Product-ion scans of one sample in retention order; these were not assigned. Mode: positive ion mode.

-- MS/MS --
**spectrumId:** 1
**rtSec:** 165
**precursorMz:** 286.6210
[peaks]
81.051 / 3
82.040 / 4
86.080 / 65
88.017 / 3
98.040 / 15
110.051 / 9
116.047 / 16
117.048 / 3
120.057 / 100
121.057 / 8
126.030 / 10
132.076 / 31
133.054 / 4
133.080 / 6
138.039 / 3
167.088 / 12
169.100 / 28
170.106 / 4
172.024 / 4
181.075 / 3
195.075 / 23
196.078 / 4
197.058 / 5
197.091 / 67
198.095 / 7
207.089 / 4
216.045 / 4
217.085 / 7
218.098 / 3
226.114 / 4
227.120 / 3
244.056 / 4
244.157 / 4
245.087 / 6
251.101 / 6
253.096 / 4

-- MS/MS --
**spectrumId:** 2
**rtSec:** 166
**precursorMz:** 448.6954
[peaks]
84.030 / 15
86.083 / 26
98.045 / 7
101.054 / 20
116.052 / 100
117.059 / 5
120.061 / 36
121.063 / 4
126.035 / 7
136.052 / 3
166.060 / 3
167.090 / 5
169.106 / 3
171.122 / 48
172.125 / 4
183.119 / 3
187.077 / 3
195.084 / 9
199.113 / 25
214.106 / 4
215.107 / 4
217.098 / 16
218.103 / 4
226.083 / 9
227.065 / 20
229.120 / 11
230.078 / 3
237.086 / 3
244.089 / 4
245.088 / 14
246.090 / 3
292.115 / 4
342.128 / 21
343.128 / 3
358.157 / 4
427.204 / 9

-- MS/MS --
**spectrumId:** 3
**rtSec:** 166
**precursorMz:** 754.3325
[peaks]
86.081 / 5
116.051 / 4
120.063 / 6
126.035 / 5
166.061 / 3
169.107 / 36
183.119 / 3
195.082 / 5
196.079 / 3
197.098 / 59
198.100 / 8
199.076 / 6
215.106 / 9
217.100 / 7
226.083 / 4
227.068 / 8
229.078 / 4
229.117 / 6
230.079 / 6
244.091 / 4
245.095 / 4
263.098 / 53
264.101 / 8
294.134 / 4
296.152 / 24
297.152 / 3
344.128 / 12
360.135 / 100
361.138 / 20
376.128 / 3
395.205 / 16
396.205 / 5
459.190 / 5
492.246 / 6
588.213 / 15
754.333 / 89

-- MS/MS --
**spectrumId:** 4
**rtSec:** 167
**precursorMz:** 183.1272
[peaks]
85.055 / 7
136.027 / 3
140.092 / 3
156.119 / 100
157.122 / 12
183.130 / 25

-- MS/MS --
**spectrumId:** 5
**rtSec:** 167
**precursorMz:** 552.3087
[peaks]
86.085 / 22
87.088 / 3
98.048 / 4
101.059 / 3
110.058 / 2
116.057 / 7
120.065 / 4
126.039 / 3
144.084 / 4
155.063 / 3
183.127 / 25
184.129 / 4
195.092 / 2
200.113 / 4
211.119 / 33
212.122 / 5
215.112 / 4
229.127 / 100
230.086 / 6
230.130 / 11
243.141 / 2
244.101 / 6
245.082 / 10
246.091 / 2
324.191 / 25
325.191 / 5
326.168 / 12
327.173 / 3
342.137 / 4
342.197 / 13
343.200 / 3
421.236 / 3
439.238 / 9
440.243 / 4
455.208 / 2
552.309 / 71

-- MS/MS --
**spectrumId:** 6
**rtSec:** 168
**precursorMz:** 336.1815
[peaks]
86.089 / 53
98.051 / 10
103.042 / 3
120.070 / 100
121.074 / 7
126.044 / 7
132.090 / 34
167.101 / 6
169.120 / 5
171.134 / 31
172.135 / 2
182.101 / 4
183.115 / 19
195.096 / 15
197.111 / 3
199.127 / 20
200.131 / 3
212.124 / 2
217.115 / 6
245.108 / 8
279.145 / 7
294.154 / 8
296.171 / 15
314.160 / 7

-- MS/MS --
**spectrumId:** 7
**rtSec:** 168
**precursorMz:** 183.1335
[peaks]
85.058 / 17
115.954 / 4
154.094 / 6
154.129 / 6
156.125 / 100
157.013 / 4
157.109 / 5
165.086 / 6
183.137 / 39

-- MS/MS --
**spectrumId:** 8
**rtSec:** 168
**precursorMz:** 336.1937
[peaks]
86.092 / 61
87.096 / 3
98.055 / 12
103.050 / 2
120.075 / 100
121.078 / 5
126.047 / 13
132.095 / 34
135.097 / 3
167.110 / 9
169.124 / 5
171.140 / 36
172.138 / 2
182.112 / 2
183.123 / 33
195.102 / 12
197.116 / 5
199.133 / 18
200.135 / 6
217.122 / 8
245.117 / 5
263.119 / 3
279.157 / 6
280.164 / 2
294.165 / 10
296.180 / 17
297.188 / 3
314.170 / 4

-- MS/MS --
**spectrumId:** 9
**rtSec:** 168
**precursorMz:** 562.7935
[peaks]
84.040 / 17
86.091 / 31
101.066 / 21
116.064 / 12
118.080 / 42
120.075 / 59
126.048 / 19
167.108 / 12
171.140 / 91
172.145 / 12
195.101 / 21
197.119 / 10
199.098 / 41
199.134 / 78
213.112 / 9
217.123 / 41
227.091 / 55
229.107 / 18
229.144 / 59
230.102 / 17
244.116 / 18
245.105 / 85
246.103 / 14
292.152 / 26
326.155 / 14
340.673 / 16
341.167 / 19
342.165 / 35
343.169 / 10
344.165 / 100
345.164 / 15
391.196 / 10
427.246 / 17
455.245 / 25
472.262 / 14
486.248 / 12

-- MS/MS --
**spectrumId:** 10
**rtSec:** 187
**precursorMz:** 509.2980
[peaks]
84.044 / 4
86.098 / 12
87.101 / 6
116.071 / 17
120.077 / 11
130.068 / 5
156.102 / 5
167.071 / 5
184.096 / 5
209.118 / 8
211.146 / 7
213.160 / 6
223.142 / 6
227.122 / 9
229.159 / 8
238.115 / 5
238.130 / 5
242.157 / 5
253.141 / 5
254.166 / 8
273.134 / 6
281.150 / 100
282.153 / 12
297.166 / 5
301.127 / 4
326.206 / 17
345.165 / 6
350.401 / 4
366.249 / 7
378.210 / 6
394.204 / 7
394.239 / 8
396.200 / 5
506.261 / 8
507.313 / 6
507.717 / 9

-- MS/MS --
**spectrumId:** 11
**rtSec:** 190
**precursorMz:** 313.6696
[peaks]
84.080 / 6
86.099 / 25
99.079 / 6
101.020 / 6
116.067 / 40
120.078 / 11
125.096 / 7
132.053 / 6
154.165 / 7
155.108 / 6
160.052 / 10
162.067 / 7
164.049 / 8
178.027 / 9
178.062 / 35
179.066 / 7
183.147 / 18
188.044 / 23
198.155 / 11
199.120 / 7
200.164 / 37
201.163 / 13
206.033 / 8
206.057 / 43
208.032 / 6
211.141 / 7
212.119 / 8
217.074 / 20
222.158 / 6
229.194 / 7
235.129 / 7
273.134 / 100
273.224 / 10
281.272 / 8
291.107 / 6
301.126 / 58

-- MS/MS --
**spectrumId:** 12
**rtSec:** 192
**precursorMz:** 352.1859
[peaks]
84.043 / 5
86.097 / 8
110.077 / 5
116.060 / 4
117.056 / 4
120.079 / 4
124.936 / 4
144.083 / 5
150.080 / 6
151.084 / 4
153.037 / 5
161.106 / 6
166.124 / 5
179.119 / 42
180.125 / 10
193.128 / 6
194.116 / 16
207.173 / 6
229.163 / 5
233.096 / 4
235.108 / 100
236.116 / 12
259.149 / 4
261.215 / 4
263.127 / 5
267.136 / 5
268.133 / 5
279.209 / 8
292.125 / 5
297.135 / 5
315.096 / 5
329.104 / 5
329.652 / 5
330.118 / 10
332.114 / 6
352.187 / 37

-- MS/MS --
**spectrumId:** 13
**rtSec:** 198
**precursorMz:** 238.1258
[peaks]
111.081 / 7
116.071 / 13
123.117 / 8
126.055 / 7
132.083 / 6
140.071 / 4
151.023 / 9
153.099 / 11
161.094 / 13
162.054 / 7
164.053 / 13
167.032 / 11
172.115 / 10
176.099 / 7
178.059 / 8
180.062 / 5
188.055 / 8
190.064 / 5
190.123 / 8
193.105 / 6
207.106 / 4
219.021 / 9
220.113 / 4
221.053 / 13
227.058 / 9
231.091 / 8
238.127 / 100

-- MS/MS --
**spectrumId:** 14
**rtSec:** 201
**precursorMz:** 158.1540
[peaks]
100.077 / 9
101.069 / 11
102.092 / 7
125.003 / 10
158.151 / 100

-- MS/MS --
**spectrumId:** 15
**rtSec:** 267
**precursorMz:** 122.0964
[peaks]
105.069 / 100
106.074 / 12
107.077 / 5
122.094 / 52

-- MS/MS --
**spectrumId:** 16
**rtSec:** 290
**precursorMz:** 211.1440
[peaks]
86.098 / 15
87.099 / 5
90.901 / 3
97.040 / 6
110.069 / 4
114.087 / 4
125.072 / 3
138.124 / 8
141.100 / 6
150.059 / 6
153.064 / 5
154.075 / 5
155.148 / 3
171.078 / 3
183.140 / 4
209.126 / 5
211.145 / 100

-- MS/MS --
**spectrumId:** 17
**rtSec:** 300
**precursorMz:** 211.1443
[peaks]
84.965 / 5
98.061 / 12
99.988 / 4
110.059 / 7
114.077 / 5
114.963 / 4
115.958 / 5
118.991 / 4
123.056 / 4
142.005 / 5
146.997 / 6
149.063 / 5
154.074 / 9
165.094 / 4
167.160 / 4
175.043 / 4
183.151 / 13
185.022 / 4
211.146 / 100

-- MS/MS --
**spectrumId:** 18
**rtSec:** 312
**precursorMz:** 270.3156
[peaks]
111.050 / 7
123.114 / 6
124.094 / 9
128.145 / 8
142.019 / 8
142.077 / 11
147.083 / 7
150.970 / 7
167.044 / 4
167.901 / 9
169.193 / 9
197.113 / 6
211.893 / 6
247.011 / 7
270.317 / 100

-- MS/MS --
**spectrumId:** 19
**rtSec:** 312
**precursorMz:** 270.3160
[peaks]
85.103 / 12
86.105 / 8
140.979 / 4
149.093 / 9
155.173 / 9
160.080 / 7
183.206 / 9
204.061 / 5
212.155 / 6
225.215 / 6
227.966 / 9
239.125 / 10
247.008 / 8
253.082 / 4
266.836 / 6
270.317 / 100

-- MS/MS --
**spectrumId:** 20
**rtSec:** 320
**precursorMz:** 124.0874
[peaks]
84.958 / 15
105.069 / 11
106.072 / 27
124.085 / 100

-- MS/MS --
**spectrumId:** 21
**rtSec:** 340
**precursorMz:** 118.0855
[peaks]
76.935 / 5
118.085 / 100

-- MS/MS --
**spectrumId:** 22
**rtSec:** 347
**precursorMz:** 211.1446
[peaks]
74.931 / 7
86.097 / 21
87.045 / 7
87.100 / 6
97.068 / 4
98.064 / 11
99.076 / 8
114.076 / 5
118.950 / 5
138.115 / 7
154.069 / 7
170.188 / 3
183.137 / 9
183.155 / 11
190.003 / 8
211.146 / 100

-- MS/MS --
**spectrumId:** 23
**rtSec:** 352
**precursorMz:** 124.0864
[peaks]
83.060 / 21
84.959 / 25
97.074 / 11
102.972 / 5
111.944 / 10
115.962 / 8
124.084 / 100

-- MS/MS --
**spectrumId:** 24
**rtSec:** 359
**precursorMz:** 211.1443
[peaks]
86.094 / 14
87.099 / 7
95.073 / 5
98.061 / 14
99.061 / 11
138.131 / 11
139.027 / 5
139.044 / 7
149.940 / 5
154.073 / 6
178.109 / 6
195.089 / 6
211.145 / 100

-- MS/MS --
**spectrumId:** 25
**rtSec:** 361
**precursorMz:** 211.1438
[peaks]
86.096 / 29
98.062 / 23
109.104 / 12
127.085 / 4
141.063 / 8
152.947 / 6
156.970 / 7
166.984 / 8
169.090 / 8
175.117 / 8
183.154 / 20
211.145 / 100

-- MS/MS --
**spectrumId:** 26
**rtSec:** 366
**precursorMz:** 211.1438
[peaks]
98.061 / 17
111.079 / 5
114.092 / 12
126.119 / 6
127.123 / 6
136.084 / 8
138.126 / 19
140.143 / 10
154.076 / 12
168.789 / 5
171.074 / 9
183.146 / 9
211.146 / 100

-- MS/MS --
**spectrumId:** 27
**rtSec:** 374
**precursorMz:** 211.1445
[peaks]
84.960 / 7
86.083 / 8
86.098 / 10
98.061 / 6
124.991 / 6
138.127 / 12
150.131 / 5
150.957 / 7
151.146 / 7
154.066 / 6
183.156 / 5
184.151 / 6
211.146 / 100

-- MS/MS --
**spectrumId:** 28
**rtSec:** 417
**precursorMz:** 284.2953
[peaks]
82.946 / 3
84.082 / 3
88.076 / 3
95.088 / 6
102.085 / 4
116.106 / 2
149.129 / 2
151.051 / 4
174.902 / 4
192.915 / 3
200.964 / 5
203.072 / 2
211.887 / 2
216.923 / 4
230.883 / 4
233.912 / 7
234.903 / 2
238.871 / 2
239.134 / 3
240.273 / 2
243.888 / 2
259.910 / 5
261.895 / 11
263.894 / 3
265.046 / 2
282.281 / 2
284.296 / 100

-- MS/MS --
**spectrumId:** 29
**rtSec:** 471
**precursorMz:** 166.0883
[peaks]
95.084 / 8
115.971 / 5
120.082 / 100
122.021 / 12
122.086 / 8
124.086 / 5
125.080 / 8

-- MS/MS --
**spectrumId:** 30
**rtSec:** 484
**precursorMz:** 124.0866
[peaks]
83.062 / 6
124.086 / 100

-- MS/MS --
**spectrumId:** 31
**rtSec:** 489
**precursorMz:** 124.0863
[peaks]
115.963 / 3
124.086 / 100

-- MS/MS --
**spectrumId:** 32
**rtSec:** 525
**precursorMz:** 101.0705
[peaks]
89.003 / 24
98.009 / 6
101.072 / 100

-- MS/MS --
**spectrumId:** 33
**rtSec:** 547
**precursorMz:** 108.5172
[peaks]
88.001 / 55
92.048 / 100

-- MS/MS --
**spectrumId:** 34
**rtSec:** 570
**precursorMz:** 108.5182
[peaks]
88.005 / 100

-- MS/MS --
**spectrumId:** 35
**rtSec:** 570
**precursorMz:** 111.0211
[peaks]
79.000 / 30
79.996 / 12
83.997 / 19
88.005 / 100
89.004 / 38
97.010 / 72
98.008 / 11
98.999 / 10
100.017 / 16
106.016 / 31
111.023 / 8

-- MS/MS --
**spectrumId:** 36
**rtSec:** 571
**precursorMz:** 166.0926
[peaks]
83.063 / 12
84.046 / 9
85.036 / 8
106.905 / 7
107.049 / 6
120.082 / 100
121.083 / 11
122.065 / 7
124.087 / 46
125.081 / 8
131.050 / 5
136.096 / 7
139.126 / 11
148.086 / 17
149.071 / 11
166.097 / 60

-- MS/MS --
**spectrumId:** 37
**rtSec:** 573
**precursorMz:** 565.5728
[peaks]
281.298 / 30
282.282 / 95
283.285 / 18
284.296 / 3
299.308 / 48
300.313 / 11
309.329 / 30
310.314 / 100
311.317 / 19
312.319 / 3
327.289 / 2
327.341 / 65
328.345 / 17
329.344 / 2
547.558 / 4
565.572 / 89

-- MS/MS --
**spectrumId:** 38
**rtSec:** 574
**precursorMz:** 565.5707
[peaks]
281.299 / 30
282.282 / 100
283.285 / 21
299.308 / 55
300.314 / 14
309.329 / 33
310.314 / 98
311.316 / 22
327.339 / 55
328.341 / 9
547.562 / 3
565.572 / 80

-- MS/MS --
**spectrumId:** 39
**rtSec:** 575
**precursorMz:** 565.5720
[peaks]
281.297 / 26
282.282 / 100
283.285 / 22
299.309 / 51
300.311 / 9
309.330 / 29
310.314 / 94
311.316 / 20
312.316 / 2
327.340 / 52
328.341 / 10
547.561 / 2
565.573 / 87

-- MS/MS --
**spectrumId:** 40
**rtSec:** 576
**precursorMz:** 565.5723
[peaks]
281.298 / 27
282.282 / 100
283.285 / 14
299.309 / 46
300.311 / 10
309.328 / 28
310.313 / 95
311.317 / 18
312.322 / 2
327.341 / 52
328.345 / 11
547.566 / 2
565.572 / 76

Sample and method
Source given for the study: Homo sapiens
Acquired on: maXis
This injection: medium: tryptic soy broth; method: C18 reverse phase, positive ESI, maXis Impact HD; strain: Streptococcus sp. ACC21; material: culture supernatant; setting: aerobic; extract: SPE, 100% methanol elution
Project: HMP cultures full set
Accession: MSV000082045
